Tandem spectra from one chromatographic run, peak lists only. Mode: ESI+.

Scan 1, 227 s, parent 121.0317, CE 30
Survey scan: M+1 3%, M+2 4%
        mz      Abund
---------------------
    52.202         93
    54.586         91
    55.810        100
   101.068         85

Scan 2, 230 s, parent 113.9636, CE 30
        mz      Abund
---------------------
    56.043         86
    97.137         88
    97.425        100
   102.149         83

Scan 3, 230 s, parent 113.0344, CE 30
        mz      Abund
---------------------
    62.023         80
    81.236         82
    81.463         78
    82.765        100
   108.252         85

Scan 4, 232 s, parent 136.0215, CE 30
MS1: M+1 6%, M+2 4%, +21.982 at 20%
        mz      Abund
---------------------
    70.812         17
    71.867         15
    88.335         18
   113.874         20
   127.073         18
   136.021        100

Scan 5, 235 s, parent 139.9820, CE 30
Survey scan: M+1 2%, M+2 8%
        mz      Abund
---------------------
    75.401         22
   116.966        100
   119.901         22
   123.705         25
   139.982         96

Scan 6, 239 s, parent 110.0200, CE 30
        mz      Abund
---------------------
    51.776         49
    59.184         37
    69.034        100
    70.953         41
    72.308         41
    87.593         43
    97.424         74

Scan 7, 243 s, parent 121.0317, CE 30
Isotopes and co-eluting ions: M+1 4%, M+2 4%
        mz      Abund
---------------------
    70.043         97
    77.919         74
    78.627         82
    86.190         74
    87.711         78
    97.425        100

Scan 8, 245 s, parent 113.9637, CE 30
        mz      Abund
---------------------
    51.823         43
    59.934         52
    61.491         57
    69.802        100
    75.933         49
    80.947         45
    97.425         83
    98.649         45
   104.425         47
   108.264         50

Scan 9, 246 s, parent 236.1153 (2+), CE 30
        mz      Abund
---------------------
    84.081        100
    87.044          9
   103.038          7
   119.049         11
   119.073         12
   129.102         14
   148.112         13
   175.123         21
   177.054          8
   182.088          9
   196.086          7
   204.599         12
   213.606         10
   218.597          8
   225.092          7
   252.102          7
   269.127          9
   280.096         11

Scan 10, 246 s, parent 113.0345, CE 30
        mz      Abund
---------------------
    97.425        100
   102.175         59
   107.590         75

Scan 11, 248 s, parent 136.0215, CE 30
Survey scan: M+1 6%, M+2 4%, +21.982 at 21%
        mz      Abund
---------------------
    57.706         15
    68.168         14
    97.914         13
   136.021        100

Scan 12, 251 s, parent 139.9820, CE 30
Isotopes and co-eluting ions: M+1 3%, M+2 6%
        mz      Abund
---------------------
    70.974         31
    78.975         23
   116.966        100
   139.982         68

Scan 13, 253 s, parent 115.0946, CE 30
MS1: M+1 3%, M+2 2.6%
        mz      Abund
---------------------
    59.718         61
    70.139         54
    70.265        100
    77.717         55
    97.425         81

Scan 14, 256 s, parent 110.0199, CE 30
        mz      Abund
---------------------
    55.611         26
    61.555         31
    62.015         33
    62.201         24
    69.036        100
    80.838         30
    97.425         57

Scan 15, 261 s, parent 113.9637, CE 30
        mz      Abund
---------------------
    56.235        100
    88.094         96
    89.357         93

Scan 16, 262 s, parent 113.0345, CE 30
        mz      Abund
---------------------
    50.396        100
    62.876         82
    63.260         79
    75.352         86
    89.743         92
    91.449         87
    94.215         81
    97.425         84
   104.667         98

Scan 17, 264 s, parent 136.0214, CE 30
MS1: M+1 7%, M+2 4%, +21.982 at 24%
        mz      Abund
---------------------
    50.442         17
    60.579         16
    68.803         19
    97.425         19
   122.960         17
   136.021        100

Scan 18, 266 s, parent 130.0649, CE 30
        mz      Abund
---------------------
    53.376         98
    68.354         85
    97.788         88
   101.375         91
   114.495         92
   126.096        100

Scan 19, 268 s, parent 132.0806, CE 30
        mz      Abund
---------------------
    76.040         46
    78.107         47
    86.096        100
    87.014         42

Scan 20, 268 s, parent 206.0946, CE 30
        mz      Abund
---------------------
   118.065          3
   119.068          7
   133.084          3
   145.084         11
   146.060         16
   147.063         57
   160.095          7
   171.063          4
   178.050          5
   188.070          3
   189.074        100
   190.076          2

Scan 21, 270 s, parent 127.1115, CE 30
        mz      Abund
---------------------
    65.788         73
    70.921        100

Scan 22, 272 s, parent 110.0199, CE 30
        mz      Abund
---------------------
    55.774         26
    69.036        100
    97.425         68

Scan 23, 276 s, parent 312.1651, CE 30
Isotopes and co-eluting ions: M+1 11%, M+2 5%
        mz      Abund
---------------------
    62.921         19
    84.044         30
    84.081         24
    87.044         35
   100.921         19
   103.039         59
   221.102         34
   236.195         18
   246.736         23
   267.107         24
   286.782         19
   312.166        100

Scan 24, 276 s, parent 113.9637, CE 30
        mz      Abund
---------------------
    74.244         88
   105.979        100

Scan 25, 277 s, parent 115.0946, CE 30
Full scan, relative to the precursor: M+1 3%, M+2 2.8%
        mz      Abund
---------------------
    52.939         85
    53.568        100
    56.727         92
    58.482         92
    59.210         90
    67.855         99
    74.012         95
    83.358         97
    94.334         98

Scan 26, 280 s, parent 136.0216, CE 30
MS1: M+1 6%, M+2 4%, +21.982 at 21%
        mz      Abund
---------------------
    54.896         15
    89.958         16
   105.980         15
   136.021        100

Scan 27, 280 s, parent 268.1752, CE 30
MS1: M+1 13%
        mz      Abund
---------------------
    61.058         46
    69.070         43
    70.074         42
    95.060         73
   103.039         95
   120.942         48
   147.065        100
   148.027         46
   178.086         64
   205.097         60

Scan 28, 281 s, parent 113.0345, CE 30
        mz      Abund
---------------------
    53.573         37
    56.594         38
    68.943        100
    89.363         36
    92.938         39
    97.422         52
    97.427         46

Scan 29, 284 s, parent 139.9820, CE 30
        mz      Abund
---------------------
    79.399         24
    97.424         24
   116.966        100
   120.559         25
   139.982         90

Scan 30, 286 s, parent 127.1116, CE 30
        mz      Abund
---------------------
    54.113         78
    70.966         89
    78.459         78
    97.423        100

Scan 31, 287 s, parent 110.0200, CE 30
        mz      Abund
---------------------
    50.598         82
    61.016         84
    68.297         85
    81.461        100
    90.978        100
    96.584         97

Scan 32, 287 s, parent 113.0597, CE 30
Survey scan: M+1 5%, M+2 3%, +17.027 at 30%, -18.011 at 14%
        mz      Abund
---------------------
    55.658         37
    60.927         30
    69.036        100
    81.916         35
    97.422         51
    97.427         34

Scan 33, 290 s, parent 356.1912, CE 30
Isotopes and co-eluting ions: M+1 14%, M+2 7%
        mz      Abund
---------------------
    70.065         30
    70.966         17
    91.057         19
   103.039         28
   178.071         48
   236.822         20
   298.769         21
   311.133         25
   356.190        100

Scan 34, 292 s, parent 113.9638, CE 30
        mz      Abund
---------------------
    50.074         75
    53.963         73
    56.037         81
    62.015         80
    63.068         73
    66.029         89
    72.104        100
    74.906         76
    85.917         83
    86.987         79
    94.083         79
   100.018         97
   103.054         84

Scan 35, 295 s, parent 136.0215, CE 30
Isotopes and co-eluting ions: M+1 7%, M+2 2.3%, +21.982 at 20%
        mz      Abund
---------------------
    70.662         41
   136.021        100

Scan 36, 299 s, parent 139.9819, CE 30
        mz      Abund
---------------------
    58.680         19
    68.999         73
    97.422         33
   102.370         19
   116.966        100
   139.982         89

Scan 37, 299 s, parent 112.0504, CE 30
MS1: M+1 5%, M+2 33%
        mz      Abund
---------------------
    64.108         44
    66.602         36
    69.628        100
    97.423         56
   107.833         41

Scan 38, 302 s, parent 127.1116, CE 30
        mz      Abund
---------------------
    69.757         76
    71.182         58
    84.575         64
    92.850         63
    97.423        100
    99.347         59
    99.500         57
   101.416         68

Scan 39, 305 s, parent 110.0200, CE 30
        mz      Abund
---------------------
    52.600         86
    52.879         71
    56.015         87
    59.052         75
    59.793         82
    69.357        100
    71.474         82
   101.459         73

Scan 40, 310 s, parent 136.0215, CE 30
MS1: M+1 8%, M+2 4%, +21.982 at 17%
        mz      Abund
---------------------
    51.267         21
    52.915         22
    58.990         24
    70.130         29
    70.133         30
    71.228         19
    71.360         21
   130.374         24
   136.021        100

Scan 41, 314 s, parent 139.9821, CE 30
        mz      Abund
---------------------
    60.410         23
    68.510        100
    80.945         26
    85.367         21
    97.423         48
    97.429         22
   116.966         85
   139.982         70

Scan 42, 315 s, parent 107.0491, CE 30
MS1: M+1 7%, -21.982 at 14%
        mz      Abund
---------------------
    69.412        100
    78.554         32
    92.207         35
    97.423         55

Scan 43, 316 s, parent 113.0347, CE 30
        mz      Abund
---------------------
    51.720         93
    55.089         80
    58.965         88
    64.809         82
    82.082         81
    82.415         88
    84.010         84
    97.424        100

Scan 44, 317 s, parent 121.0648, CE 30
        mz      Abund
---------------------
    62.089         84
    73.993        100

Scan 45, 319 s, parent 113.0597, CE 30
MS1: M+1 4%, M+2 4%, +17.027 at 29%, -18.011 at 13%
        mz      Abund
---------------------
    54.150         46
    68.721         45
    69.035         92
    69.038         61
    89.487         45
    92.395         47
    97.423        100
    97.428         51
   103.749         46

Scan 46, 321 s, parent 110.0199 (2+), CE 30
        mz      Abund
---------------------
    53.631         42
    63.684         38
    69.097        100
    84.230         36
    84.775         37
    97.425         77
   103.548         36
   107.752         39
   120.473         41

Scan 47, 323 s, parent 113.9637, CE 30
        mz      Abund
---------------------
    50.603         19
    59.459         16
    68.494        100
    97.422         35
    97.428         27
   109.142         17

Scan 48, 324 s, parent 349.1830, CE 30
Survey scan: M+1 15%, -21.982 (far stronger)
        mz      Abund
---------------------
    70.065          3
    86.096          2
   146.155          1
   190.145          2
   331.128          2
   349.183        100

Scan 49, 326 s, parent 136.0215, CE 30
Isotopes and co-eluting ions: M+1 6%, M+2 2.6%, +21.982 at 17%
        mz      Abund
---------------------
    65.384         13
    97.422         20
   106.139         14
   120.944         16
   136.022        100

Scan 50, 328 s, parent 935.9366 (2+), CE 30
        mz      Abund
---------------------
   130.065          8
   132.081          7
   159.091         19
   159.113         17
   175.119         10
   187.108         12
   204.087         10
   236.940          7
   347.204         13
   761.372          9
   862.908         85
   863.409        100
   863.913         12
   983.503          7
  1165.545          8
  1251.594         12
  1521.720          9
  1522.751          8

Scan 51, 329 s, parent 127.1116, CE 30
        mz      Abund
---------------------
    58.204         34
    69.280        100
    75.755         38
    97.425         63
    98.719         33
   103.639         32
   116.523         36
   124.573         34

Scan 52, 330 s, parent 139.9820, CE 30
        mz      Abund
---------------------
    51.024         23
    68.426         89
    68.430         57
    68.654         20
    85.846         22
    97.423         63
   116.966        100
   139.982         89

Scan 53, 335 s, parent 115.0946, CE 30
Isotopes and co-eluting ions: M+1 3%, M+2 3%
        mz      Abund
---------------------
    50.583         23
    68.783        100
    88.596         22
    97.425         56
   111.795         27

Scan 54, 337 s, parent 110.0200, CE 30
        mz      Abund
---------------------
    52.473         79
    56.449         82
    68.716         81
    90.831         95
   103.057        100
   106.195         96

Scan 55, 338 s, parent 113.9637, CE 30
        mz      Abund
---------------------
    52.329         21
    64.910         20
    68.495        100
    74.329         22
    79.913         23
    85.633         23
    97.426         54

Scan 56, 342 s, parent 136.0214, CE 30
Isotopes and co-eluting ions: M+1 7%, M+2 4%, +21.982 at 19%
        mz      Abund
---------------------
    54.003         15
    54.997         15
    99.751         14
   106.520         16
   136.021        100

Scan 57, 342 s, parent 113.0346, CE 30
        mz      Abund
---------------------
    54.833         25
    66.453         26
    68.874        100
    81.063         22
    94.316         24
    97.422         42
    97.427         41

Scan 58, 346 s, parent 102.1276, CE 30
        mz      Abund
---------------------
    69.122        100
    97.425         59

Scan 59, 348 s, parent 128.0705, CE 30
        mz      Abund
---------------------
    51.552         56
    52.227         51
    64.550         53
    69.517         68
    69.520        100
    89.141         54
    97.426         88

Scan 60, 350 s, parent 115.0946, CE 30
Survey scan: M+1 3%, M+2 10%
        mz      Abund
---------------------
    56.548         52
    57.414         40
    69.101        100
    69.104         46
    90.324         49
    91.067         47
    97.423         76
    98.837         48

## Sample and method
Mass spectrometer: Thermo Scientific Q Exactive Plus
Repository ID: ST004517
